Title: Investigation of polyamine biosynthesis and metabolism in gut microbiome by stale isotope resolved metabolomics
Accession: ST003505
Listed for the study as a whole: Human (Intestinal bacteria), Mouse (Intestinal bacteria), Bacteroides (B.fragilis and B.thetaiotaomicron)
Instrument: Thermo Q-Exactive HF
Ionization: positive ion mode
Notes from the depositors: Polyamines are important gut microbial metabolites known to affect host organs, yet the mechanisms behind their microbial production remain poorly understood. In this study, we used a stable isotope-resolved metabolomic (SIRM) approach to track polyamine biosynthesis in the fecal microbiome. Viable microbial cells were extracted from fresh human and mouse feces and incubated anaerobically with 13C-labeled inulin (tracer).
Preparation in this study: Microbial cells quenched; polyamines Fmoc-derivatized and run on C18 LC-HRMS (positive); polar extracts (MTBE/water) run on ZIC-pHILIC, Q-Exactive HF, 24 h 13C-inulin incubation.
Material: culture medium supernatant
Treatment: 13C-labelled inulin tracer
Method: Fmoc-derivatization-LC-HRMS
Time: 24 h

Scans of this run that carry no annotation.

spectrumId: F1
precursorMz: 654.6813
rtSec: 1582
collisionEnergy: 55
mz: [51.0144, 84.2672, 85.2373, 100.1764, 109.4702]
int: [65, 100, 76, 84, 98]

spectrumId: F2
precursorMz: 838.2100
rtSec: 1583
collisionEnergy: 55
mz: [80.9050, 214.8607, 430.0836, 560.9724, 629.2243]
int: [70, 81, 100, 91, 87]

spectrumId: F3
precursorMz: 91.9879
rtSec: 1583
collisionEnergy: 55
mz: [51.0642, 51.5498, 54.6757, 59.7877, 63.2379, 65.8196, 72.6847]
int: [83, 76, 99, 90, 100, 92, 99]

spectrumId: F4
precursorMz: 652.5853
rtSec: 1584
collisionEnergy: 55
mz: [77.0704, 108.8574, 112.0964, 114.9041, 254.8648, 488.3165, 507.9073]
int: [72, 72, 81, 95, 83, 100, 87]

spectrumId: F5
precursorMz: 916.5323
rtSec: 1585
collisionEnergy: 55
mz: [67.0961, 125.9367, 298.0470, 301.8789, 530.0131, 884.1563]
int: [90, 79, 100, 82, 83, 91]

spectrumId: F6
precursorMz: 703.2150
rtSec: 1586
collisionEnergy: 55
mz: [57.9465, 94.0029, 202.9714, 265.1741, 282.1277, 502.6142]
int: [59, 77, 89, 76, 83, 100]

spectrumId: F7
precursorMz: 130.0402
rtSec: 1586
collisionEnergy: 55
mz: [52.3245, 59.3914, 59.8925, 61.4201, 63.0898]
int: [100, 91, 73, 93, 82]

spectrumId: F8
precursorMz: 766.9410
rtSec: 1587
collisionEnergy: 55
mz: [118.0611, 127.9346, 192.9576, 728.9377]
int: [81, 69, 86, 100]

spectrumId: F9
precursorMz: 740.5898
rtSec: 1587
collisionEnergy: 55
mz: [147.0227, 163.1684, 203.0816, 240.1719, 307.0117, 517.5717, 576.9414, 649.9841]
int: [79, 82, 75, 60, 82, 87, 81, 100]

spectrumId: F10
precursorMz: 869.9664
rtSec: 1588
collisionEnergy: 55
mz: [62.9361, 66.0608, 121.8367, 133.9490, 143.0387, 311.3386, 365.0573, 827.4155]
int: [69, 73, 100, 98, 92, 80, 92, 97]

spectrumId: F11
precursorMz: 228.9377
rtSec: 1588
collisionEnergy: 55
mz: [51.2976, 53.2016, 59.2267, 95.0294, 131.8293]
int: [86, 86, 83, 92, 100]

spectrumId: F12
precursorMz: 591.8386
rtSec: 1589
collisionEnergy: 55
mz: [158.8477, 218.0719, 261.2223, 499.3189, 512.6027, 540.3438]
int: [94, 76, 82, 83, 91, 100]

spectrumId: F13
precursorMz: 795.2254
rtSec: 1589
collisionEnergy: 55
mz: [67.0915, 81.0169, 102.9617, 118.1206, 141.0941, 489.6740]
int: [83, 75, 79, 73, 90, 100]

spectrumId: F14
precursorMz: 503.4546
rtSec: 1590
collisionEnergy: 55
mz: [57.5263, 62.2230, 70.0097, 84.4369, 91.2973, 157.7883, 226.8539, 241.6324, 252.8239, 269.5688]
int: [90, 82, 93, 83, 82, 96, 99, 87, 85, 100]

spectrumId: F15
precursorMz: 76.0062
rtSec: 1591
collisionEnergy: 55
mz: [54.2155, 59.1613, 62.9769, 74.3103]
int: [99, 100, 96, 99]

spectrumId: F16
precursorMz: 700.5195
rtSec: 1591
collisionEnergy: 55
mz: [53.5317, 63.1246, 110.8115, 112.2495, 150.6438, 177.1903, 211.3494, 254.6139, 275.5838, 278.2072]
int: [63, 65, 100, 86, 83, 76, 79, 79, 81, 98]

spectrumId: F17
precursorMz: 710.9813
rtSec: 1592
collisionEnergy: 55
mz: [117.9749, 184.9345, 252.7863, 432.4459, 470.4804, 692.8585]
int: [80, 86, 92, 100, 90, 98]

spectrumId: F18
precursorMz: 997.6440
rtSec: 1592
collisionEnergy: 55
mz: [84.9050, 108.8790, 111.9782, 197.7938, 497.2851, 712.0817, 782.9277]
int: [86, 91, 75, 87, 100, 88, 91]

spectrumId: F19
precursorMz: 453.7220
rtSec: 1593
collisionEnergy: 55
mz: [99.1014, 316.8957, 358.0923, 406.1212, 446.2366]
int: [91, 100, 84, 89, 93]

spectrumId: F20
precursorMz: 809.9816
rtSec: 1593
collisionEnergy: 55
mz: [73.0405, 126.1284, 199.9987, 381.8482, 548.9073, 605.1717, 770.5820]
int: [75, 67, 72, 71, 73, 69, 100]

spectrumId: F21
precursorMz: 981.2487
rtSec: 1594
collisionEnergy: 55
mz: [99.9013, 171.8274, 341.2360, 468.1419, 927.6100]
int: [95, 71, 84, 100, 100]

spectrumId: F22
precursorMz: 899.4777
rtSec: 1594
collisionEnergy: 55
mz: [164.1248, 253.2881, 308.7812, 359.1168, 365.4410, 436.6988, 600.9128, 741.1241]
int: [85, 72, 67, 68, 74, 100, 78, 90]

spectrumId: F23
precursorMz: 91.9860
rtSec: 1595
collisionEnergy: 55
mz: [57.4872, 91.9860]
int: [84, 100]

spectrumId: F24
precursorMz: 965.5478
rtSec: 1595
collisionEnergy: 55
mz: [79.2534, 80.4474, 92.2619, 124.1243, 829.1848]
int: [73, 81, 74, 77, 100]

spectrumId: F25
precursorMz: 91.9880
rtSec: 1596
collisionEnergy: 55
mz: [53.4080, 56.4026, 66.7174, 73.3389, 88.9404]
int: [96, 98, 82, 94, 100]

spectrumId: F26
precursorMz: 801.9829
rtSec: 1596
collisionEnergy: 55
mz: [61.9577, 63.0517, 84.0023, 102.9410, 299.1526, 793.7820, 796.9579]
int: [97, 84, 95, 79, 87, 92, 100]

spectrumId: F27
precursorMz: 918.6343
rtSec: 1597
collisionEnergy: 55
mz: [87.9117, 116.8885, 357.0117, 450.0004, 644.7725]
int: [73, 87, 99, 100, 93]

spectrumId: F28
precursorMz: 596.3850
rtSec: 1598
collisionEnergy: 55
mz: [50.9371, 55.0794, 101.9181, 245.8817]
int: [78, 74, 100, 96]

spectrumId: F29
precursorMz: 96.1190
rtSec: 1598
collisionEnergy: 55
mz: [50.6784, 53.0474, 64.5431]
int: [84, 95, 100]

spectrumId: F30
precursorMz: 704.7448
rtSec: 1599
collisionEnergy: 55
mz: [126.8545, 208.2506, 265.0708, 326.7216, 633.1326]
int: [77, 71, 100, 74, 73]
